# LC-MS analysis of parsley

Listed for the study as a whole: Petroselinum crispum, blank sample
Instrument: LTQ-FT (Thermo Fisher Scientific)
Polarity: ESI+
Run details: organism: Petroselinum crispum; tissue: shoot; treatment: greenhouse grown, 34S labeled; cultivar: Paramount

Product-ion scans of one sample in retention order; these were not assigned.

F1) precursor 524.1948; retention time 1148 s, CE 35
435.4328 3
419.2147 2
182.0085 100
165.0723 13

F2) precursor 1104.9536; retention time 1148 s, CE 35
1070.2058 100

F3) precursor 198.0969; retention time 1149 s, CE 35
180.0635 100
163.1191 26
154.1041 11
139.1093 12
128.1195 23
125.0643 16
121.0604 56
114.0581 38
111.0193 34
107.0447 42
99.9034 25
96.9987 87
95.9858 12
94.9784 48
92.9935 39
85.9249 18
82.9547 92
81.0648 41
78.8880 26
71.9460 14
68.9980 48
66.9641 14

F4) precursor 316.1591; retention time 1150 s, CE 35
307.1210 24
299.2222 77
275.0057 100
274.1608 18
272.7297 19
272.0532 16
271.1183 26
270.0167 18
256.9798 16
251.9440 13
244.0205 17
240.1079 23
227.8619 41
220.1187 11
202.1512 23
187.0521 12
182.0038 31
159.9458 10
154.0489 35
144.8844 12
136.9978 59
130.0143 14

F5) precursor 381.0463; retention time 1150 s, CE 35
364.1005 9
362.9452 78
350.8246 20
344.9591 34
337.2526 7
335.9811 8
321.2730 8
318.9778 69
309.9836 11
305.2332 13
300.2019 6
291.0666 48
277.1310 26
265.0728 11
251.1580 5
247.9195 6
236.9637 8
219.0130 80
202.2304 6
200.9708 100
177.0777 7
130.0815 37

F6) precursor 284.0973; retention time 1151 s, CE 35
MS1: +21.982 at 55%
270.0667 28
268.1633 6
266.9547 7
266.1497 39
265.2964 37
256.2688 5
249.0202 100
248.1706 41
247.2422 21
242.9037 5
239.0646 8
237.8586 15
231.0089 26
224.0025 5
163.0574 8
152.0436 22
149.0554 7
135.1306 8
127.0518 7
121.1427 5
109.0437 7
94.9375 12

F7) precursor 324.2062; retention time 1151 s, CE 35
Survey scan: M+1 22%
268.1262 100
212.1483 3

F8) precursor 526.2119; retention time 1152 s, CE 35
482.3292 22
461.9572 13
435.1548 15
427.9047 12
422.9942 16
421.7285 13
405.9442 8
397.2664 30
396.0957 10
390.2435 13
379.9978 67
364.0857 68
354.2734 17
350.0800 10
349.1526 21
334.9759 10
321.6818 14
318.0564 10
203.0867 10
184.0090 13
182.0883 100
165.1663 8

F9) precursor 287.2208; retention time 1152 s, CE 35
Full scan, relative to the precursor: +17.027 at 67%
278.0733 18
270.0608 13
268.9823 82
258.9114 9
254.8036 7
245.7629 22
240.8729 19
224.9851 28
223.0415 29
206.1078 7
202.8987 100
198.8359 15
197.0262 9
191.0878 24
187.2260 8
176.8405 7
174.8005 14
172.0650 7
162.9767 9
161.0783 9
124.9406 44
123.9609 23

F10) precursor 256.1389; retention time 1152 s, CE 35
238.8578 25
238.0762 23
228.0355 7
220.1443 5
214.1169 3
212.0710 10
211.1159 2
210.1319 13
196.1436 4
155.1284 8
123.8873 100
97.0262 3

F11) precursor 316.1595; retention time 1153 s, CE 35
299.0329 100
298.0569 90
281.1963 10
275.0871 56
274.1948 20
272.7482 9
272.0767 12
271.0334 7
269.8623 20
252.9597 10
251.0249 5
235.2506 14
228.0314 6
225.9404 9
220.0510 7
219.0688 7
213.2495 9
201.1258 5
187.1171 19
176.9134 10
154.1236 20
136.9768 32

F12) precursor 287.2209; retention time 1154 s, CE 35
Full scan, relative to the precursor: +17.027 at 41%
278.3440 15
270.1999 7
269.0260 79
259.0547 15
250.9445 8
245.1266 11
243.1073 12
240.9598 22
224.9924 30
222.9908 16
209.0192 9
206.1106 11
202.8971 100
200.9984 14
198.9894 18
190.9933 8
176.9469 11
175.1514 9
161.0939 9
145.0897 8
125.0244 35
123.9153 27

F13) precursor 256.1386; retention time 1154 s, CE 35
239.0054 21
238.0547 23
228.1160 9
220.0764 2
214.8028 2
212.0460 21
211.2550 3
210.1497 9
195.9608 5
191.1489 4
154.9876 7
131.0568 3
130.0003 11
123.9568 100
97.0899 5

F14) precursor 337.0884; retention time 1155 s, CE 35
322.1362 9
318.7914 72
309.3260 38
302.0256 18
301.1810 40
290.9935 69
278.1150 20
276.9860 20
274.8334 16
248.9274 10
238.9502 13
219.0172 23
217.0367 10
214.8109 9
207.9964 15
200.8667 7
190.0141 18
175.0042 100
157.0314 35
148.9371 8
130.1234 11
110.9183 16

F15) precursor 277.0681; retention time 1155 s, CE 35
260.0105 5
258.9769 22
248.9408 3
246.8247 2
241.1500 2
235.2591 100
231.7939 3
230.9379 16
198.8998 2
188.9033 4
177.1000 3
148.0318 15
134.0490 2
130.0006 4

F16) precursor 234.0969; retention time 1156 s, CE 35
217.1854 33
215.9768 100
210.7556 8
205.8975 12
203.9874 8
198.0751 21
192.9209 41
192.0155 12
190.0555 47
189.1005 16
187.9997 9
176.8195 12
176.1088 6
174.1045 14
163.1372 5
159.9734 9
157.1930 6
144.9212 4
121.9899 22
116.0029 6
105.0297 18
71.0390 3

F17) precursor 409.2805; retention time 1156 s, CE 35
391.2148 100
379.0566 19
369.3276 4
365.3497 5
364.3577 14
361.1248 8
350.2953 8
349.1217 50
327.3978 5
326.2130 6
323.7532 4
319.0056 6
318.2753 10
305.0036 5
295.2641 6
280.2423 15
239.9984 7
237.0598 8
185.0865 4
182.0890 14
176.1056 9
130.0673 13

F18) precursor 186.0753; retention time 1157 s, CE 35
169.1074 4
168.0706 70
157.9681 9
155.9738 4
150.9721 3
150.1292 3
144.9758 55
141.8792 4
140.0237 45
138.1592 3
129.9958 3
128.0084 2
126.9986 9
125.9832 78
121.9592 2
116.0326 4
114.0134 56
108.0507 2
98.9668 4
96.0122 3
84.9778 100

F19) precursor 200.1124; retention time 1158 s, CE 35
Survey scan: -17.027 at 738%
183.0565 71
182.0049 100
179.9533 4
172.1086 17
170.0986 5
164.0691 15
158.9325 17
157.9868 9
156.0974 7
154.0695 14
152.0124 13
140.1033 8
138.0450 5
136.0997 8
125.9048 7
122.0463 11
114.0511 4
112.0790 6
110.9828 6
107.8936 4
85.8996 3
84.0206 7

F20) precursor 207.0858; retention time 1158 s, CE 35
197.9590 3
191.0570 5
188.9311 76
178.9736 7
177.0746 5
176.1021 4
175.0390 4
165.9698 3
162.0722 5
160.9503 6
150.9623 100
149.1078 3
146.9313 8
145.0419 25
132.9442 43
128.9532 12
126.9566 6
123.0530 2
120.9899 2
110.9503 2
88.9746 16
69.0545 3

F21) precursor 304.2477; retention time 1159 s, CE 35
286.9469 41
286.0956 100
268.1148 3
262.9114 9
257.7641 9
244.1044 3
241.2885 3
239.7328 3
207.1311 2
205.2298 2
204.2340 3
198.9648 5
195.9447 2
130.8913 3

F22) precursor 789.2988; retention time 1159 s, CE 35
688.8994 27
592.9460 100

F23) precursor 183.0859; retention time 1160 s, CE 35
166.0466 17
164.9825 100
146.9266 59
141.9600 15
136.9963 5
129.0116 9
111.0193 3
98.8798 2
68.9752 4

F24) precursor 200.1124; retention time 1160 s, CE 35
191.0273 5
183.0954 43
182.0506 100
172.1827 5
170.0566 4
164.0210 12
158.8420 10
158.0442 5
155.9584 5
154.0705 18
152.0774 9
146.1259 3
139.9307 6
133.9619 3
128.0615 6
125.9284 9
121.9107 13
112.0935 4
97.8880 4
96.9410 5
87.0693 3
83.9176 9

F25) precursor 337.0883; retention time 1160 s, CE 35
319.0609 54
309.2122 17
306.2055 6
301.2538 18
291.0063 25
287.9422 7
287.1981 24
276.9134 6
271.9991 17
267.2656 7
254.0587 6
248.0421 9
217.2501 4
211.2652 8
209.8842 12
202.7694 7
176.8685 5
175.0083 100
170.0998 13
145.0390 8
139.0567 8
130.1577 8

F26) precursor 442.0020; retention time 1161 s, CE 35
425.3926 45
423.8416 83
422.1238 14
395.9297 23
385.4210 20
380.1786 39
356.0879 20
353.1252 15
351.2420 31
335.9013 100
320.2352 26
312.8682 65
309.7355 43
307.7564 16
268.7257 27
251.0872 15
205.1797 24
182.1919 29

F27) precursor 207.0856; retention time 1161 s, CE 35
198.1549 3
192.0744 4
190.9853 5
188.9497 87
178.8990 10
177.1535 5
176.1187 7
175.0128 5
171.0560 4
163.1020 3
161.9754 4
160.9962 11
151.0325 100
146.9784 15
145.0587 25
133.0595 51
128.9354 13
126.9523 6
123.0582 3
110.9847 7
88.9877 19
82.9631 4

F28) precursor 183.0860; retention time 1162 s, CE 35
166.0475 17
164.9509 100
146.9493 57
141.9234 14
137.0399 5
129.0386 10
111.0314 4
98.8990 2
68.9596 3

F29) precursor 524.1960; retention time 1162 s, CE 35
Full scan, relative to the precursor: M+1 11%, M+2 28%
482.4012 8
480.2332 7
428.1438 19
397.1010 20
379.1659 10
363.8661 50
350.1965 17
348.1243 14
346.9346 11
345.1008 7
336.8846 12
304.2237 7
296.1130 12
217.8434 6
211.8972 5
183.9738 8
183.2265 29
182.0455 100
165.8083 7

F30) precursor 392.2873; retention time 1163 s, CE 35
374.1936 12
361.0122 5
347.3170 4
345.8223 4
344.2615 3
332.8122 5
314.0593 3
301.8549 6
279.9978 53
278.9767 14
261.7290 5
261.1167 6
230.0278 3
212.9065 3
210.8790 7
183.2177 6
182.0039 20
168.0851 7
167.0665 18
150.0465 55
149.0314 100
130.1411 5

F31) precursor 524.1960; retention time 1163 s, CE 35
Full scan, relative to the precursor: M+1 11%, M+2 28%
506.9175 9
460.2360 11
427.7509 2
427.0895 12
425.1248 2
423.3054 3
363.1661 8
354.6572 6
349.0170 5
332.7741 6
315.2608 3
272.2281 3
183.0972 31
182.0325 100
165.9369 19
165.1015 11

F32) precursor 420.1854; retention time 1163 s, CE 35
402.1042 3
379.1033 2
255.0229 2
182.0409 100
164.9779 14
136.0896 3

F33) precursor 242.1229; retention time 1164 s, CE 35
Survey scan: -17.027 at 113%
233.2588 4
224.9066 10
223.9418 100
213.9769 13
200.9707 7
198.0009 2
197.0568 27
196.0016 49
188.9299 5
182.9046 31
182.0362 7
180.0888 4
176.8638 9
165.0475 4
164.1152 4
149.8736 2
146.1765 2
128.0260 8
85.0375 5
84.0702 4

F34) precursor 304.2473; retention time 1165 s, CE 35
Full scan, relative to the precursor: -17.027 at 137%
295.1371 6
286.9565 57
286.0654 100
267.8767 5
262.9856 8
262.0176 3
261.1849 2
258.1425 9
229.0017 2
222.2684 2
218.7433 2
216.1155 5
198.9471 5
130.0293 6

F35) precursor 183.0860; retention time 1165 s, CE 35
167.0422 73
165.9613 100
162.9424 5
155.9642 21
153.9659 3
148.1356 24
142.8594 32
141.8786 13
139.9328 4
137.9895 25
136.1572 4
127.9780 4
124.8395 13
119.9856 4
86.0679 30
68.0505 3

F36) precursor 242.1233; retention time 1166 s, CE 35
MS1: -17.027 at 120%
225.0434 24
223.9509 100
214.0995 6
211.9884 3
206.8943 9
201.1304 6
197.0534 11
195.8659 52
189.1295 2
185.2336 4
183.0074 33
182.0588 8
177.1047 5
168.0271 5
164.1459 4
144.0701 10
135.0309 3
128.0991 21
122.0195 2
98.1363 2
83.9953 16
79.9198 4

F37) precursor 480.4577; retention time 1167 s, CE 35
471.4730 2
462.1377 3
346.0966 2
182.0453 100
165.0390 20
147.0793 4
135.9297 4

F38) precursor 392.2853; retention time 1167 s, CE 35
374.0548 22
361.9178 5
347.1140 7
333.1667 12
327.9136 3
305.9672 4
301.9707 5
280.0343 43
278.9559 14
272.1237 5
263.0909 7
261.1138 7
260.0077 4
230.0953 9
227.2272 3
181.9842 27
167.9810 7
167.0188 29
164.9888 5
150.0521 50
148.8674 100
121.9357 9

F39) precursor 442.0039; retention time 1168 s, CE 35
425.3423 46
423.9922 73
410.1804 40
405.8263 30
398.2121 62
395.4046 67
386.7415 38
383.0162 55
382.0445 54
379.0720 52
370.2653 51
367.9132 54
350.1890 57
344.2982 80
337.0612 100
327.2925 30
313.0217 97
296.1121 70
280.1271 25
277.3034 28
213.1842 65
182.0957 49

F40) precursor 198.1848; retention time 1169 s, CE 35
181.1369 15
180.0022 100
163.1294 26
156.1189 14
128.1669 28
125.0615 12
121.0955 41
114.1062 23
111.0471 32
109.0516 10
107.0645 41
99.9441 20
97.0367 69
95.0223 33
93.0383 23
86.1057 11
83.0341 83
80.9495 35
78.9807 19
71.9339 24
68.9923 31
66.9857 14

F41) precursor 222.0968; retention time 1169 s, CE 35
204.9063 57
203.9836 52
193.9599 10
186.8621 100
185.1101 4
181.0622 10
180.1465 6
177.9565 5
175.9345 17
168.9977 12
162.1659 3
154.0654 4
152.0230 73
143.9062 3
136.8681 10
124.0811 12
123.0958 10
112.9159 8
105.9823 3

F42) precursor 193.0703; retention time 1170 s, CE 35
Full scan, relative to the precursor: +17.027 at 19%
176.1053 4
174.9400 33
164.9823 17
163.0708 10
156.9428 55
149.0739 2
147.0696 100
139.0120 2
134.9659 3
132.9366 2
128.9757 15
119.0128 2
95.0025 2
86.9460 3

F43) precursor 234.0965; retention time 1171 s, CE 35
218.9341 5
217.1028 27
216.0145 100
213.1587 3
211.1164 4
209.8983 3
206.0527 19
199.9193 3
199.0671 2
197.9672 9
193.0016 30
190.0133 43
188.8967 13
188.0962 23
175.1605 8
172.0729 4
135.8399 4
121.9549 25
117.0654 3
114.0781 6
113.0431 3
104.9871 10

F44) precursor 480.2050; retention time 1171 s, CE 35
463.3534 3
351.0748 4
317.2034 3
182.1215 100
165.0047 13
146.9500 3

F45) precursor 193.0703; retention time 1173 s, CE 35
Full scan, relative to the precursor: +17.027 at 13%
176.1326 5
174.9276 59
164.8140 36
163.1046 15
156.8760 100
151.1473 4
148.1071 7
138.8876 4
137.1597 3
135.0618 4
133.0269 3
128.9725 25
117.0237 4
100.8947 3
95.0318 4
87.0207 5

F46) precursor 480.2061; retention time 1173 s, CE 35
462.3593 7
433.8156 3
335.9922 2
181.9679 100
164.9321 22
147.1047 3
135.9491 3

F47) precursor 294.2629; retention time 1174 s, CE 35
277.2106 6
276.0627 9
249.0985 100

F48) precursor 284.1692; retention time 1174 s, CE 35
270.0439 18
267.0822 5
266.1144 39
254.0149 3
249.0172 100
248.1901 56
243.0420 3
242.0283 4
238.9780 7
238.0140 6
230.8742 38
230.1927 8
212.2359 2
210.1429 2
165.0807 3
152.0595 19
144.9973 7
126.9568 9
120.8454 3
104.9048 25
97.1054 2
95.0460 4

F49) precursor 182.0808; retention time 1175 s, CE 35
164.9847 100
135.9714 23

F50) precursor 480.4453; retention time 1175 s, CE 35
462.0765 2
182.0610 100
164.9438 17
146.9790 5
136.1019 4

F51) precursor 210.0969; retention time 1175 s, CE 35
192.8633 100
174.9103 4

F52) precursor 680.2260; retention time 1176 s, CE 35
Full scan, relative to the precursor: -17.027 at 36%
662.8701 92
662.1975 50
644.9300 27
511.3425 43
495.6628 50
472.6548 23
453.4107 69
420.8236 28
340.1213 21
322.9335 29
306.9049 88
304.9496 45
298.7630 100
286.9182 29
280.7363 25
254.9282 36
211.2168 72

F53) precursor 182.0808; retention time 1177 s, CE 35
164.9362 100
135.9968 25

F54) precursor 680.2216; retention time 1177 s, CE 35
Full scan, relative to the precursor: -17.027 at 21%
662.1422 12
644.6966 16
643.6628 25
563.0327 21
511.0931 18
498.8858 29
498.0452 60
488.8343 33
471.0600 13
466.8355 12
452.4379 52
364.7786 100
346.6725 20
340.2520 46
339.1764 16
306.9902 25
298.2754 13
280.8273 42

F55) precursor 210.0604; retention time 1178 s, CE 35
192.8360 100
174.9444 3

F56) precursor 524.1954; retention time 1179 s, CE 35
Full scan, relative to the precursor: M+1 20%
182.0165 100
164.8169 13

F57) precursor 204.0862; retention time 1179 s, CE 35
187.0065 24
185.9474 78
167.9845 100
162.9528 10
161.9868 13
158.1081 10
156.0568 27
150.0410 9
147.1154 4
144.9920 57
143.9206 23
138.0663 22
133.1647 3
127.0184 10
126.0135 50
113.9817 53
109.0154 3
98.0441 3
96.9371 4
95.9863 17
84.9421 9
59.9385 65

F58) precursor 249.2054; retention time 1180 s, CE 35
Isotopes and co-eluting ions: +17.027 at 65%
230.9914 28
221.1149 4
205.0221 4
203.9970 3
203.0990 2
193.1120 3
191.1824 3
189.1308 5
174.8288 7
173.0313 100
132.8481 2
123.0327 3
116.9210 12
100.8645 6

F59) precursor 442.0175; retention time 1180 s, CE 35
424.3665 47
403.9895 34
400.9356 19
396.7387 12
395.9939 100
386.0309 24
382.9071 43
375.1020 52
368.9745 26
367.7731 17
365.8341 13
341.9238 6
338.3090 16
323.1530 12
315.0444 8
313.1718 25
294.2065 16
280.1328 11
275.9221 19
243.0711 12
182.0370 53
164.9483 25

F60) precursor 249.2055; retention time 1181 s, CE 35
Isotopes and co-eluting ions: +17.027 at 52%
232.0508 2
230.9862 16
221.0777 3
207.1804 2
204.9467 3
202.8392 4
192.9164 3
189.1628 5
174.9413 6
172.9927 100
122.9277 4
116.9585 19
100.9193 6

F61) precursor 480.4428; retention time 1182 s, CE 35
181.9700 100
165.0366 19
136.0688 2

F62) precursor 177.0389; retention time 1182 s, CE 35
158.8096 7
149.0032 6
140.9194 100
128.9418 7
94.8683 5

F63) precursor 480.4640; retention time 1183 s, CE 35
462.4504 2
181.9939 100
165.0253 15
147.0484 6
